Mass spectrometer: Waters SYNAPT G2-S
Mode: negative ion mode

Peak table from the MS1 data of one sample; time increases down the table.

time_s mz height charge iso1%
1044 232.925 2.1e2 - -
1044 223.028 2.0e2 - -
1052 116.975 2.0e2 - -
1052 154.949 2.1e2 - -
1054 154.950 1.9e2 - -
1056 82.957 2.4e2 - -
1056 232.977 1.9e2 - -
1062 255.232 3.1e2 - -
1063 141.019 4.4e2 - -
1065 232.925 3.0e2 - -
1067 232.974 2.0e2 - -
1070 172.960 2.6e2 - -
1071 59.017 2.2e2 - -
1073 255.233 3.9e2 - -
1073 232.925 1.9e2 - -
1074 218.007 2.4e2 - -
1075 283.263 5.2e2 - -
1075 141.019 3.1e2 - -
1080 82.957 1.9e2 - -
1083 255.233 3.4e2 - -
1083 154.949 2.7e2 - -
1083 218.007 2.5e2 - -
1087 82.957 1.8e2 - -
1087 232.976 1.9e2 - -
1088 172.960 2.8e2 - -
1088 232.924 2.1e2 - -
1089 116.974 1.9e2 - -
1091 283.261 4.0e2 - -
1091 82.957 2.0e2 - -
1092 223.030 2.3e2 - -
1093 154.949 2.3e2 - -
1094 141.019 3.5e2 - -
1096 283.260 2.2e2 - -
1096 172.959 3.1e2 - -
1096 232.925 2.4e2 - -
1097 284.266 2.2e2 - -
1097 154.950 2.1e2 - -
1100 218.007 2.1e2 - -
1101 283.262 6.2e2 - -
1102 82.957 2.2e2 - -
1103 255.234 2.4e2 - -
1105 255.232 3.1e2 - -
1106 232.925 2.0e2 - -
1108 255.231 3.6e2 - -
1109 284.265 1.9e2 - -
1110 255.236 2.0e2 - -
1113 255.235 4.2e2 - -
1113 82.957 1.9e2 - -
1113 141.021 2.4e2 - -
1114 232.926 2.4e2 - -
1116 283.266 5.2e2 - -
1117 154.951 2.1e2 - -
1118 172.960 2.5e2 - -
1119 141.020 2.6e2 - -
1120 255.234 3.7e2 - -
1120 82.957 2.2e2 - -
1122 172.960 1.8e2 - -
1122 218.008 2.3e2 - -
1123 141.020 3.5e2 - -
1124 82.958 2.1e2 - -
1126 255.234 3.8e2 - -
1129 154.950 2.1e2 - -
1131 256.236 2.0e2 - -
1134 82.958 2.3e2 - -
1136 116.976 2.3e2 - -
1137 255.234 3.0e2 - -
1139 283.264 4.7e2 - -
1140 172.961 3.4e2 - -
1140 232.926 2.4e2 - -
1141 82.957 1.9e2 - -
1141 141.020 3.1e2 - -
1144 82.958 1.8e2 - -
1145 154.950 2.4e2 - -
1146 59.017 2.2e2 - -
1147 255.234 2.4e2 - -
1148 116.976 1.9e2 - -
1149 283.265 4.7e2 - -
1151 218.009 2.2e2 - -
1153 255.234 2.2e2 - -
1153 154.950 1.9e2 - -
1154 232.926 1.9e2 - -
1155 255.232 3.2e2 - -
1156 116.976 1.9e2 - -
1159 116.976 1.9e2 - -
1162 154.951 3.4e2 - -
1165 283.264 5.7e2 - -
1168 172.960 2.2e2 - -
1173 232.977 1.9e2 - -
1176 201.026 2.0e2 - -
1176 172.961 2.7e2 - -
1179 255.234 4.4e2 - -
1181 283.265 5.6e2 - -
1185 59.017 2.2e2 - -
1185 172.961 2.2e2 - -
1187 232.926 2.1e2 - -
1193 218.008 1.9e2 - -
1195 59.016 2.2e2 - -
1200 141.020 4.6e2 - -
1201 232.925 2.2e2 - -
1201 255.233 3.2e2 - -
1203 154.950 2.3e2 - -
1203 283.264 5.8e2 - -
1205 255.234 2.9e2 - -
1210 255.233 3.2e2 - -
1211 82.957 2.3e2 - -
1212 116.976 1.9e2 - -
1212 59.017 1.9e2 - -
1212 255.237 2.8e2 - -
1218 255.232 3.0e2 - -
1220 218.008 2.1e2 - -
1221 232.926 1.8e2 - -
1222 154.951 2.4e2 - -
1226 255.232 3.3e2 - -
1227 283.263 5.3e2 - -
1228 201.027 2.7e2 - -
1228 232.925 1.9e2 - -
1229 255.234 3.5e2 - -
1232 283.267 4.5e2 - -
1232 255.235 3.2e2 - -
1233 82.957 2.1e2 - -
1234 59.017 2.5e2 - -
1236 116.975 2.3e2 - -
1238 141.020 3.6e2 - -
1239 154.950 2.3e2 - -
1239 172.960 2.4e2 - -
1241 232.977 2.0e2 - -
1243 154.950 2.8e2 - -
1251 391.285 3.6e2 - -
1251 82.957 2.2e2 - -
1252 141.020 3.6e2 - -
1253 391.285 3.8e2 - -
1253 451.299 2.0e2 - -
1253 223.030 2.2e2 - -
1255 451.302 2.7e2 - -
1256 172.960 3.2e2 - -
1258 255.234 3.1e2 - -
1262 255.233 3.0e2 - -
1263 392.282 3.5e2 - -
1266 392.288 3.0e2 - -
1266 452.303 2.8e2 - -
1267 255.232 2.9e2 - -
1268 154.950 1.9e2 - -
1269 59.016 1.9e2 - -
1271 141.020 3.5e2 - -
1277 82.957 2.7e2 - -
1278 452.307 4.5e2 - -
1280 255.234 2.5e2 - -
1281 201.026 2.1e2 - -
1281 154.950 2.2e2 - -
1283 452.306 3.8e2 1 29
1283 393.289 2.5e2 - -
1285 391.281 4.4e3 - -
1289 392.284 1.2e3 - -
1289 201.027 2.0e2 - -
1289 232.977 1.9e2 - -
1290 82.957 2.5e2 - -
1290 452.302 6.0e2 - -
1290 59.016 2.0e2 - -
1291 451.300 2.1e3 - -
1291 255.235 2.5e2 - -
1291 453.304 1.9e2 - -
1291 172.961 2.6e2 - -
1295 172.961 1.8e2 - -
1295 154.949 2.2e2 - -
1295 141.019 3.5e2 - -
1296 393.285 3.9e2 - -
1298 283.263 4.8e2 - -
1300 232.975 1.9e2 - -
1301 521.315 2.9e2 - -
1301 116.975 2.2e2 - -
1303 255.232 3.3e2 - -
1303 393.286 2.3e2 - -
1303 453.305 1.9e2 - -
1306 141.019 3.1e2 - -
1307 283.264 4.3e2 - -
1308 255.234 2.8e2 - -
1308 172.960 2.7e2 - -
1311 255.232 2.9e2 - -
1312 448.301 2.2e2 - -
1313 172.961 2.7e2 - -
1314 451.301 3.1e2 - -
1314 59.017 2.0e2 - -
1314 392.283 3.8e2 - -
1316 451.299 2.2e2 - -
1318 141.022 2.4e2 - -
1319 283.263 5.4e2 - -
1319 284.266 2.0e2 - -
1321 154.950 2.6e2 - -
1324 255.232 3.2e2 - -
1325 82.956 2.2e2 - -
1327 283.261 4.7e2 - -
1328 448.299 2.5e2 - -
1328 141.019 3.1e2 - -
1329 116.975 2.4e2 - -
1330 154.949 2.4e2 - -
1331 448.298 2.0e2 - -
1332 141.018 3.2e2 - -
1333 218.005 2.0e2 - -
1334 82.957 1.9e2 - -
1340 141.019 3.3e2 - -
1340 255.233 3.1e2 - -
1341 218.009 1.9e2 - -
1342 116.975 2.0e2 - -
1342 172.959 1.9e2 - -
1344 218.006 2.7e2 - -
1348 283.263 4.5e2 - -
1349 218.006 2.5e2 - -
1351 154.950 2.9e2 - -
1352 283.267 3.4e2 - -
1354 59.017 2.2e2 - -
1355 232.927 2.2e2 - -
1356 172.961 2.1e2 - -
1357 232.978 2.8e2 - -
1360 201.029 2.0e2 - -
1360 141.020 3.9e2 - -
1362 218.010 2.1e2 - -
1364 255.234 3.9e2 - -
1364 232.976 1.9e2 - -
1364 283.263 4.6e2 - -
1366 255.233 2.0e2 - -
1367 218.008 2.3e2 - -
1367 116.975 2.0e2 - -
1370 154.950 2.4e2 - -
1372 255.233 2.9e2 - -
1372 154.950 2.3e2 - -
1373 255.236 3.2e2 - -
1375 172.960 2.6e2 - -
1377 283.263 5.8e2 - -
1377 255.234 4.2e2 - -
1377 232.928 2.0e2 - -
1379 59.017 1.8e2 - -
1379 283.262 4.3e2 - -
1380 172.961 2.4e2 - -
1383 172.960 2.2e2 - -
1383 154.950 2.1e2 - -
1384 183.068 1.9e2 - -
1385 255.234 3.9e2 - -
1388 232.926 2.2e2 - -
1388 232.977 2.2e2 - -
1390 82.957 2.5e2 - -
1391 141.020 3.8e2 - -
1393 172.960 2.0e2 - -
1395 232.926 2.2e2 - -
1395 218.008 1.9e2 - -
1395 141.021 4.1e2 - -
1397 172.960 2.0e2 - -
1397 141.020 4.6e2 - -
1401 59.017 2.4e2 - -
1405 464.296 6.8e2 - -
1407 172.961 2.0e2 - -
1408 82.958 2.8e2 - -
1410 255.234 3.0e2 - -
1412 154.950 2.5e2 - -
1413 283.265 4.9e2 - -
1413 141.020 4.4e2 - -
1415 154.949 1.9e2 - -
1417 283.264 6.1e2 - -
1417 255.234 4.2e2 - -
1418 465.299 6.4e2 - -
1419 154.951 2.3e2 - -
1419 255.233 2.9e2 - -
1419 232.977 2.1e2 - -
1420 82.957 2.3e2 - -
1421 141.020 3.6e2 - -
1423 465.301 9.2e2 - -
1426 255.233 3.0e2 - -
1426 232.925 2.6e2 - -
1426 154.951 2.4e2 - -
1428 172.961 2.8e2 - -
1428 82.958 2.3e2 - -
1430 283.264 5.4e2 - -
1433 255.232 2.2e2 - -
1433 218.010 2.0e2 - -
1434 546.292 1.8e2 - -
1435 232.976 2.3e2 - -
1436 466.294 4.2e2 - -
1436 255.233 2.8e2 - -
1438 172.960 2.3e2 - -
1438 141.019 3.2e2 - -
1439 467.299 2.0e2 - -
1440 154.949 2.2e2 - -
1441 255.233 2.0e2 - -
1441 172.959 2.7e2 - -
1442 546.290 2.8e2 - -
1445 467.304 2.5e2 - -
1445 141.021 2.3e2 - -
1448 283.263 6.9e2 - -
1449 82.957 2.9e2 - -
1449 522.249 3.2e2 - -
1450 467.300 2.1e2 - -
1451 255.230 2.4e2 - -
1454 546.299 3.1e2 - -
1457 546.291 3.4e2 - -
1457 929.583 2.4e2 - -
1457 522.255 2.1e2 - -
1457 255.233 3.4e2 - -
1458 522.249 2.2e2 1 46
1460 546.295 6.6e2 - -
1460 462.317 1.9e2 - -
1461 467.301 2.5e2 - -
1461 82.957 2.6e2 - -
1462 467.305 3.2e2 - -
1462 522.250 3.2e2 1 29
1463 465.297 7.6e3 - -
1463 223.030 1.9e2 - -
1464 547.297 2.4e2 - -
1465 82.957 2.5e2 - -
1465 467.301 2.5e2 - -
1466 464.294 2.6e4 - -
1466 546.292 4.4e2 - -
1467 466.300 1.4e3 - -
1467 951.563 1.9e2 1 46
1468 929.583 3.0e2 - -
1470 930.588 2.1e2 - -
1471 255.232 2.9e2 - -
1472 183.068 1.9e2 - -
1472 546.287 3.1e2 - -
1472 154.950 2.3e2 - -
1472 929.584 2.0e2 - -
1473 622.276 1.9e2 - -
1474 546.294 3.3e2 - -
1474 82.957 2.5e2 - -
1474 232.975 2.0e2 - -
1476 522.251 2.5e2 - -
1477 255.232 3.0e2 - -
1477 547.300 2.0e2 - -
1479 283.264 4.4e2 - -
1479 232.924 2.2e2 - -
1481 283.263 5.7e2 - -
1481 522.250 1.9e2 - -
1481 59.017 1.9e2 - -
1482 183.068 2.0e2 - -
1482 141.019 3.4e2 - -
1484 82.957 2.5e2 - -
1488 232.925 1.8e2 - -
1490 82.957 3.3e2 - -
1491 546.294 1.9e2 - -
1492 407.277 5.1e2 - -
1492 466.297 3.3e2 1 48
1494 408.279 2.0e2 - -
